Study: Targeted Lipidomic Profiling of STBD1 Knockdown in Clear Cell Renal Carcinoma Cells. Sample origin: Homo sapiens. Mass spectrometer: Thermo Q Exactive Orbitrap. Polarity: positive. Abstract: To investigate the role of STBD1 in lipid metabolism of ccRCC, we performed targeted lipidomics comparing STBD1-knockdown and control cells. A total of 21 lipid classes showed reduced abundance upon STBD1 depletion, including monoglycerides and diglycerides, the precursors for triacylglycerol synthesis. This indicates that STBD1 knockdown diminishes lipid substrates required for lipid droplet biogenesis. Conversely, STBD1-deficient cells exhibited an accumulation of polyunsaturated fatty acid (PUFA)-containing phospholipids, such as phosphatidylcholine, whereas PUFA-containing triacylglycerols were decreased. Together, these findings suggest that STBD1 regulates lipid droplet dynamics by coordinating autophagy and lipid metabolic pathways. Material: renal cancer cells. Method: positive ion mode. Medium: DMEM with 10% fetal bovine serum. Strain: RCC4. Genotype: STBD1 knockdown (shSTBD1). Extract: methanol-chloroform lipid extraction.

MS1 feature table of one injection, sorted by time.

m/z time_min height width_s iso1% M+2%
806.6054 9.35 4.3e5 13 49 -
764.5436 9.35 3.2e5 7 - -
1484.1060 9.35 3.1e5 7 - -
274.2737 9.35 2.0e5 28 - -
913.5778 9.35 2.0e5 6 - -
1458.0893 9.35 1.5e5 6 - -
1532.0973 9.35 1.3e5 10 - -
1516.1292 9.38 8.6e5 6 100 -
1468.1317 9.38 7.6e5 6 - -
798.5421 9.38 7.3e5 9 61 -
850.5544 9.38 6.4e5 6 48 -
1470.1387 9.38 4.3e5 6 - -
891.5977 9.38 4.1e5 10 48 -
908.6227 9.38 4.1e5 11 - -
884.6143 9.38 3.7e5 8 78 -
735.5050 9.38 2.6e5 6 - -
1479.1541 9.41 3.6e5 9 - -
676.5275 9.41 3.2e5 10 - -
730.5739 9.43 7.3e5 12 - -
1486.1195 9.43 7.2e5 8 75 -
1622.2120 9.43 7.0e5 9 118 -
1504.1687 9.43 5.0e5 8 98 -
1162.3573 9.43 5.0e5 6 90 -
1460.1033 9.43 5.0e5 9 73 -
1530.1797 9.43 3.2e5 13 - -
1512.1369 9.46 7.9e5 10 89 -
812.5424 9.46 5.9e5 16 73 -
761.2616 9.46 3.1e5 9 - -
780.5897 9.46 2.6e5 18 - -
816.5770 9.48 7.8e5 9 - -
763.5410 9.48 3.6e5 9 - -
1531.1836 9.51 3.7e5 15 - -
818.5717 9.53 8.1e5 6 - -
796.0780 9.53 4.5e5 13 - -
502.4986 9.53 4.5e5 6 - -
1175.3665 9.53 3.9e5 10 118 -
832.5849 9.56 6.6e5 13 59 -
824.6169 9.56 5.8e5 16 73 -
1577.1534 9.56 5.3e5 7 - -
264.2683 9.56 4.3e5 6 - -
